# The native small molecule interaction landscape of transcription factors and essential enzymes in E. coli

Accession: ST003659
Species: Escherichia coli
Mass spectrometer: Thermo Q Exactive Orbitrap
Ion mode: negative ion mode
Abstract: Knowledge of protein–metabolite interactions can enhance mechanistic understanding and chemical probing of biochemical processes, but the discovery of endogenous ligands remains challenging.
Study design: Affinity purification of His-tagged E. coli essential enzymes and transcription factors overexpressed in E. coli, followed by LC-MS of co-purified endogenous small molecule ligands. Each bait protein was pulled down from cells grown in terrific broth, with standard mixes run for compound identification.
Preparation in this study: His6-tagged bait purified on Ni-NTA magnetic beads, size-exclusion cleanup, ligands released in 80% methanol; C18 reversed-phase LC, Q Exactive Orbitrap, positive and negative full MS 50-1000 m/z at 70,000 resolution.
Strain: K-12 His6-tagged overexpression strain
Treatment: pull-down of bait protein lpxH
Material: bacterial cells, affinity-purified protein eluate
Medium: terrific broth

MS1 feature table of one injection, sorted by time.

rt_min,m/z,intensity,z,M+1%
0.10,239.165,1.2e4,-,-
0.17,292.836,9.8e3,-,-
0.19,275.880,1.1e4,-,-
0.19,144.102,9.3e3,-,-
0.21,311.222,1.1e4,-,-
0.21,348.867,9.9e3,-,-
0.23,179.091,7.9e3,-,-
0.25,297.959,1.4e4,-,-
0.25,277.144,1.1e4,-,-
0.25,1481.956,9.6e3,-,-
0.25,214.152,9.3e3,-,-
0.30,131.045,1.3e4,-,-
0.30,1281.971,9.4e3,-,-
0.34,225.076,8.6e3,-,-
0.38,171.977,9.7e3,-,-
0.38,224.862,8.6e3,-,-
0.40,221.117,1.4e4,-,-
0.42,197.909,1.2e4,-,-
0.42,269.103,9.0e3,-,-
0.42,270.252,8.8e3,-,-
0.45,121.031,1.0e4,-,-
0.47,265.144,1.0e4,-,-
0.49,168.102,1.2e4,-,-
0.49,120.080,1.1e4,-,-
0.51,274.887,1.4e4,-,-
0.51,248.973,1.0e4,-,-
0.51,144.102,9.1e3,-,-
0.51,311.295,9.0e3,-,-
0.53,290.893,1.3e4,-,-
0.53,405.286,1.0e4,-,-
0.53,207.065,9.5e3,-,-
0.53,107.049,8.8e3,-,-
0.53,166.039,8.4e3,-,-
0.53,283.228,8.2e3,-,-
0.55,1281.971,1.1e4,-,-
0.57,194.977,1.5e4,-,-
0.57,348.866,1.2e4,-,-
0.57,412.823,9.2e3,-,-
0.60,186.121,1.4e4,-,-
0.60,138.909,1.1e4,-,-
0.60,193.050,1.1e4,-,-
0.60,237.113,9.4e3,-,-
0.64,368.870,1.4e4,-,-
0.64,270.904,1.3e4,-,-
0.64,1481.954,9.3e3,-,-
0.66,171.977,9.5e3,-,-
0.68,116.961,1.7e4,-,-
0.68,231.849,1.4e4,-,-
0.68,119.052,1.2e4,-,-
0.68,202.952,9.7e3,-,-
0.68,144.029,9.7e3,-,-
0.68,196.082,9.6e3,-,-
0.68,170.118,9.4e3,-,-
0.70,200.136,1.1e4,-,-
0.70,270.252,1.0e4,-,-
0.70,193.107,9.6e3,-,-
0.72,148.039,1.0e4,-,-
0.72,131.045,9.7e3,-,-
0.72,231.005,9.4e3,-,-
0.75,239.165,1.4e4,-,-
0.75,223.097,1.4e4,-,-
0.75,284.867,1.3e4,-,-
0.75,281.139,1.2e4,-,-
0.75,265.144,1.2e4,-,-
0.75,244.985,9.7e3,-,-
0.75,311.223,9.3e3,-,-
0.77,237.149,1.0e4,-,-
0.79,161.912,5.0e4,-,-
0.79,146.965,1.0e4,-,-
0.81,186.157,1.6e4,-,-
0.83,144.102,1.1e4,-,-
0.87,208.934,6.1e4,-,-
0.91,236.902,1.2e5,-,-
0.93,139.974,1.2e5,-,-
0.93,119.975,1.2e5,-,-
0.93,161.008,1.1e5,-,-
0.93,105.018,9.9e4,-,-
0.93,203.019,9.4e4,-,-
0.93,151.006,9.0e4,-,-
0.93,185.008,8.9e4,-,-
0.93,249.061,8.3e4,-,-
0.93,158.045,7.9e4,-,-
0.93,160.035,7.9e4,-,-
0.93,181.013,7.0e4,-,-
0.93,229.035,6.5e4,-,-
0.93,225.040,5.5e4,-,-
0.95,245.066,1.3e5,-,-
0.95,353.145,1.3e5,-,-
0.95,247.082,1.3e5,-,-
0.95,253.092,1.2e5,-,-
0.95,157.013,1.2e5,-,-
0.95,135.944,1.1e5,-,-
0.95,309.119,1.1e5,-,-
0.95,241.997,1.1e5,-,-
0.95,124.039,1.1e5,-,-
0.95,139.998,1.1e5,-,-
0.95,341.145,1.1e5,-,-
0.95,355.161,1.1e5,-,-
0.95,183.065,1.0e5,-,-
0.95,210.040,8.9e4,-,-
0.95,241.071,8.8e4,-,-
0.95,243.051,8.7e4,-,-
0.95,269.078,8.7e4,-,-
0.95,307.140,8.7e4,-,-
0.95,397.171,8.6e4,-,-
0.95,289.093,8.5e4,-,-
0.95,313.069,8.4e4,-,-
0.95,257.066,8.4e4,-,-
0.95,265.093,8.3e4,-,-
0.95,277.093,8.3e4,-,-
0.95,244.119,8.0e4,-,-
0.95,227.055,7.3e4,-,-
0.95,202.071,6.6e4,-,-
0.95,154.013,6.4e4,-,-
0.95,169.013,6.1e4,-,-
0.95,183.029,5.8e4,-,-
0.97,229.071,1.2e5,-,-
0.97,213.076,1.2e5,-,-
0.97,369.176,1.2e5,-,-
0.97,167.034,1.2e5,-,-
0.97,257.103,1.1e5,-,-
0.97,147.065,1.1e5,-,-
0.97,182.081,1.1e5,-,-
0.97,209.045,1.0e5,-,-
0.97,273.098,1.0e5,-,-
0.97,226.986,9.9e4,-,-
0.97,243.087,9.7e4,-,-
0.97,139.002,9.5e4,-,-
0.97,182.045,9.4e4,-,-
0.97,201.112,9.2e4,-,-
0.97,228.087,9.0e4,-,-
0.97,246.073,9.0e4,-,-
0.97,261.098,8.3e4,-,-
0.97,166.050,8.3e4,-,-
0.97,257.139,8.0e4,-,-
0.97,130.024,8.0e4,-,-
0.97,338.157,7.7e4,-,-
0.97,225.076,7.7e4,-,-
0.97,196.097,7.4e4,-,-
0.97,287.113,7.3e4,-,-
0.97,140.070,7.2e4,-,-
0.97,215.128,6.9e4,-,-
0.97,188.092,6.7e4,-,-
0.97,255.087,6.3e4,-,-
0.97,136.039,5.7e4,-,-
0.97,180.066,5.5e4,-,-
0.99,159.102,1.1e5,-,-
0.99,115.919,1.1e5,-,-
0.99,333.155,9.6e4,-,-
0.99,198.113,9.2e4,-,-
0.99,229.108,9.1e4,-,-
0.99,160.896,8.8e4,-,-
1.01,248.973,1.3e5,-,-
1.01,253.082,1.0e5,-,-
1.01,195.065,8.9e4,-,-
1.01,194.045,7.1e4,-,-
1.03,563.817,1.2e5,-,-
1.03,173.117,8.0e4,-,-
1.05,198.983,1.3e5,-,-
1.05,152.977,8.8e4,-,-
1.07,400.940,1.3e5,-,-
1.07,727.256,1.2e5,-,-
1.07,642.780,1.2e5,-,-
1.07,587.863,1.1e5,-,-
1.07,506.904,1.0e5,-,-
1.07,164.977,9.7e4,-,-
1.09,911.700,1.3e5,-,-
1.09,227.165,1.2e5,-,-
1.09,931.191,1.2e5,-,-
1.09,547.870,1.2e5,-,-
1.09,785.254,1.2e5,-,-
1.09,105.036,1.2e5,-,-
1.09,1085.630,1.1e5,-,-
1.09,800.764,1.1e5,-,-
1.09,1032.645,1.0e5,-,-
1.09,674.274,9.4e4,-,-
1.11,568.832,1.2e5,-,-
1.11,1182.608,1.2e5,-,-
1.11,803.069,1.2e5,-,-
1.11,1222.600,1.2e5,-,-
1.11,694.802,1.2e5,-,-
1.11,536.842,1.1e5,-,-
1.11,675.769,1.1e5,-,-
1.11,734.789,1.1e5,-,-
1.11,124.982,9.7e4,-,-
1.13,470.871,1.1e5,-,-
1.15,302.931,1.2e5,-,-
1.15,373.884,1.1e5,-,-
1.15,196.966,1.0e5,-,-
1.17,589.800,9.0e4,-,-
1.17,398.866,7.7e4,-,-
1.19,586.817,1.2e5,-,-
1.19,246.942,1.2e5,-,-
1.19,134.972,1.2e5,-,-
1.19,392.854,1.1e5,-,-
1.19,343.879,9.1e4,-,-
1.19,376.884,8.1e4,-,-
1.19,642.277,7.0e4,-,-
1.21,237.931,1.1e5,-,-
1.21,575.803,1.0e5,-,-
